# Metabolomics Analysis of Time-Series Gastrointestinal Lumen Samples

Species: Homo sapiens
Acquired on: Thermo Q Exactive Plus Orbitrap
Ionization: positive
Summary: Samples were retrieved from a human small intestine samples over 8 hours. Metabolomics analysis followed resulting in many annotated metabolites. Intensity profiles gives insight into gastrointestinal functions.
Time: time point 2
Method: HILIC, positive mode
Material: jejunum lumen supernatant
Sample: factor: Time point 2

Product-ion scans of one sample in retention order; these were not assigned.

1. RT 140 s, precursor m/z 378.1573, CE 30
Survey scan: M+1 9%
#MZ	Relative
66.1348	67
83.7062	84
87.4445	78
109.0282	96
126.0556	100
190.6849	77
280.7330	79

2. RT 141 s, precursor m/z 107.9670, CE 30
#MZ	Relative
80.0499	100
81.5696	83

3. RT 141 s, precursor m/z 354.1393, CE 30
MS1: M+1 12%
#MZ	Relative
61.2940	93
69.7696	89
101.0095	92
102.2051	96
147.1741	100
240.4053	97

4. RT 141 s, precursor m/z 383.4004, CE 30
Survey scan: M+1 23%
#MZ	Relative
79.8002	45
92.4949	53
104.8045	52
193.8672	46
200.6520	68
200.6707	100
265.5197	46
380.2923	50

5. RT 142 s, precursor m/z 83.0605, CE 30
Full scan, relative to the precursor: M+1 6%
#MZ	Relative
56.0498	2
83.0605	100

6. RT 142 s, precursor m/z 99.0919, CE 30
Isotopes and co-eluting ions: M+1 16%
#MZ	Relative
58.0655	100
99.0918	22

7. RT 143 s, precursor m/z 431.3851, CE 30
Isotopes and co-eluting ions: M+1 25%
#MZ	Relative
77.0083	53
81.0701	70
87.9028	42
95.0858	100
109.1017	50
163.1496	47
248.8426	47

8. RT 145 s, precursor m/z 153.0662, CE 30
#MZ	Relative
68.9280	2
153.0661	100

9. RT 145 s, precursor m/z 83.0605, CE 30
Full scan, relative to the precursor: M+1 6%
#MZ	Relative
56.0498	2
83.0605	100

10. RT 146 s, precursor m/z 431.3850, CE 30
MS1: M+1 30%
#MZ	Relative
81.0699	100
87.9296	25
95.0854	43
107.0855	36
163.1485	37

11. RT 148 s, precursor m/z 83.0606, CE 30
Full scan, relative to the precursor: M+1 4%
#MZ	Relative
56.0499	2
83.0605	100

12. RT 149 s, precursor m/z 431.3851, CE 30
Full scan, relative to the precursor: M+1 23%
#MZ	Relative
65.9407	47
81.0699	71
83.0853	58
95.0856	100
120.9820	51
184.1174	61
199.2433	54
228.1968	65
312.2987	75
344.8337	52

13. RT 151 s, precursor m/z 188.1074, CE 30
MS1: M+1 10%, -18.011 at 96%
#MZ	Relative
82.0653	1
188.1075	100

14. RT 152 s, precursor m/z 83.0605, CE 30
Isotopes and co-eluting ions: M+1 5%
#MZ	Relative
56.0498	2
83.0605	100

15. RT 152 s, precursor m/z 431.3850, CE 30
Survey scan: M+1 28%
#MZ	Relative
67.0543	62
81.0700	94
95.0859	76
97.1115	43
107.0860	53
173.1314	49
200.1753	73
312.2989	100

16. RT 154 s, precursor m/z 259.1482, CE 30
#MZ	Relative
158.9125	25
216.0664	36
233.8283	24
259.1454	100

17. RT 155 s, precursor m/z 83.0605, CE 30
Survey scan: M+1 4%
#MZ	Relative
56.0499	2
83.0605	100

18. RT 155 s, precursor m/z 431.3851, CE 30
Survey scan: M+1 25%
#MZ	Relative
81.0699	94
83.0853	80
95.0854	94
97.1013	73
107.0855	97
226.1796	78
228.1967	100
262.0990	78

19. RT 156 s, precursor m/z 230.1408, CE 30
#MZ	Relative
59.9036	1
124.0868	3
148.0866	2
211.2140	1
230.1405	100

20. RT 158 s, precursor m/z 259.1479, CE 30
#MZ	Relative
59.9279	60
178.9458	63
259.1443	100

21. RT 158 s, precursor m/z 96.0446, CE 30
#MZ	Relative
79.0419	24
96.0446	100

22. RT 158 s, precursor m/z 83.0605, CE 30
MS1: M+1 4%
#MZ	Relative
56.0499	2
83.0605	100

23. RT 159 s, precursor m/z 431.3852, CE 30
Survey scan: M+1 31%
#MZ	Relative
81.0701	51
83.0854	30
91.0581	25
95.0856	100
97.1014	51
107.0858	34
109.1016	29
131.0864	38
193.1606	33
228.1968	46
337.8143	26

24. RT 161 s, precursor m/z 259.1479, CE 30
#MZ	Relative
176.9986	60
216.0670	100
254.7350	57
259.1442	90

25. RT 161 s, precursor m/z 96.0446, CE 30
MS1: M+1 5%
#MZ	Relative
79.0418	26
96.0445	100

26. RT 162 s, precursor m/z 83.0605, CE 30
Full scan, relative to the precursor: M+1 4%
#MZ	Relative
56.0499	2
83.0605	100

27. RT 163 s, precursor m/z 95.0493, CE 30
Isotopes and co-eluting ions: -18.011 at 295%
#MZ	Relative
67.0547	27
95.0493	100

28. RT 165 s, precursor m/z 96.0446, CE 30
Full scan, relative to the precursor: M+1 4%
#MZ	Relative
79.0418	27
96.0446	100

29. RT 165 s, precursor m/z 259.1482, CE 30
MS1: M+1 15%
#MZ	Relative
60.5555	100
63.5790	97
157.5228	96
166.1076	91

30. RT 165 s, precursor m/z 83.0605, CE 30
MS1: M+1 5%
#MZ	Relative
56.0499	2
83.0605	100

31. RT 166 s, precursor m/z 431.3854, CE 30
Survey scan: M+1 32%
#MZ	Relative
69.0703	66
81.0700	100
95.0858	95
109.1015	84
228.1958	94
245.7865	64
328.8195	72
357.2852	74
418.1544	60

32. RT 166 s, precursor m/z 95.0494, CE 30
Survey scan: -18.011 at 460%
#MZ	Relative
67.0545	48
95.0495	100

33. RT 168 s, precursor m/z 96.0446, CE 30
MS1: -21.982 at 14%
#MZ	Relative
79.0419	27
96.0446	100

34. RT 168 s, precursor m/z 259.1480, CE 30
#MZ	Relative
109.0112	88
197.8992	96
214.1078	100
241.2296	97

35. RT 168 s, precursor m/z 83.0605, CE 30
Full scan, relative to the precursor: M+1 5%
#MZ	Relative
56.0499	2
83.0605	100

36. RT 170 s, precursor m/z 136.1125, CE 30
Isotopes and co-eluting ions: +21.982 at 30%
#MZ	Relative
107.0729	8
136.1124	100

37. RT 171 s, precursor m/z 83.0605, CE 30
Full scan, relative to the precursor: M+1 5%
#MZ	Relative
56.0498	2
83.0605	100

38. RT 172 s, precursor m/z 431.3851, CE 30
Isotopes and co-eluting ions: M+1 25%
#MZ	Relative
79.0543	26
81.0703	100
95.0856	56
97.1011	39
107.0859	34
110.1110	26
117.0019	31
193.1596	34
200.1673	62
200.1871	27
228.1952	34
296.9113	27
378.0447	31

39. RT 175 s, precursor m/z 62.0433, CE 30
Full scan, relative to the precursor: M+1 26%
#MZ	Relative
62.0371	64
62.0432	100

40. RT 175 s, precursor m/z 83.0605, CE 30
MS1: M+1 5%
#MZ	Relative
56.0498	2
83.0605	100

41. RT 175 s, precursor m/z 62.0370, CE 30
#MZ	Relative
62.0371	61
62.0432	100

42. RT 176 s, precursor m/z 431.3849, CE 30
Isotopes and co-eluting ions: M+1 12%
#MZ	Relative
53.2441	56
53.2764	65
58.2710	50
67.4551	61
159.6399	53
162.8324	57
199.2713	100
263.5380	61
311.2248	57

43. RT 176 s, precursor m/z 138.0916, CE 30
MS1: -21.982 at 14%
#MZ	Relative
68.8427	4
109.0525	5
138.0918	100

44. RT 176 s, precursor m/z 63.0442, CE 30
#MZ	Relative
59.1397	3
63.0442	100

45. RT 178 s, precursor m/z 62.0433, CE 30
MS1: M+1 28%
#MZ	Relative
62.0371	72
62.0432	100

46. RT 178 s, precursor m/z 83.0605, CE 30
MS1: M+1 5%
#MZ	Relative
56.0499	2
83.0605	100

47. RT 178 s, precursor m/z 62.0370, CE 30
#MZ	Relative
62.0371	68
62.0433	100

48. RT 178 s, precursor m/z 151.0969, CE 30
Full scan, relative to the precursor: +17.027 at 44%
#MZ	Relative
89.0599	100

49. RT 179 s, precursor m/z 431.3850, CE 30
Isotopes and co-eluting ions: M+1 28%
#MZ	Relative
72.9415	65
81.0702	91
95.0857	100
180.1752	79
199.1149	80
274.1390	68
287.0578	83

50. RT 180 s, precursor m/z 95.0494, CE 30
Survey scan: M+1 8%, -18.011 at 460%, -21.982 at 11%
#MZ	Relative
67.0545	23
95.0495	100

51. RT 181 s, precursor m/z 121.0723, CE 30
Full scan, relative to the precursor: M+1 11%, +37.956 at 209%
#MZ	Relative
54.1693	89
55.2579	98
86.4633	88
94.2945	98
115.4701	100

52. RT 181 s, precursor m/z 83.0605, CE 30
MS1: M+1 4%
#MZ	Relative
56.0499	2
83.0605	100

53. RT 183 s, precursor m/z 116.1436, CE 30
#MZ	Relative
74.0966	57
116.1436	100

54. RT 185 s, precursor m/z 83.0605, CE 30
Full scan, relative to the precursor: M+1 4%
#MZ	Relative
56.0499	2
83.0605	100

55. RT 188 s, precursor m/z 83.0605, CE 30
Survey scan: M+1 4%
#MZ	Relative
56.0499	2
83.0605	100

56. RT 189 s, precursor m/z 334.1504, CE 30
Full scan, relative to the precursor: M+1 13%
#MZ	Relative
54.8926	25
109.0289	29
125.7919	25
198.2610	100
212.0061	25

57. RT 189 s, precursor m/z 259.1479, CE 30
#MZ	Relative
90.8438	90
165.4169	92
200.9102	100

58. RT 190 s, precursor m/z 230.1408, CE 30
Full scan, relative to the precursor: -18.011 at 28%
#MZ	Relative
124.0877	2
189.1142	2
230.1408	100

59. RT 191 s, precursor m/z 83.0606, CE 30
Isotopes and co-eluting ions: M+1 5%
#MZ	Relative
56.0499	2
83.0605	100

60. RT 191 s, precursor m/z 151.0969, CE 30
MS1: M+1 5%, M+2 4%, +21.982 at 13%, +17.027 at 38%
#MZ	Relative
89.0599	100

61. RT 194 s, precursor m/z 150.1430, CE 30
#MZ	Relative
60.0810	9
91.0694	100
150.1430	27

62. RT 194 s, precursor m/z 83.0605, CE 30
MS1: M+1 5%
#MZ	Relative
56.0498	2
83.0605	100

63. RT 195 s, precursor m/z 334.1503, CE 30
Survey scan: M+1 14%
#MZ	Relative
52.9387	76
109.0288	100
140.1085	71
334.1483	100
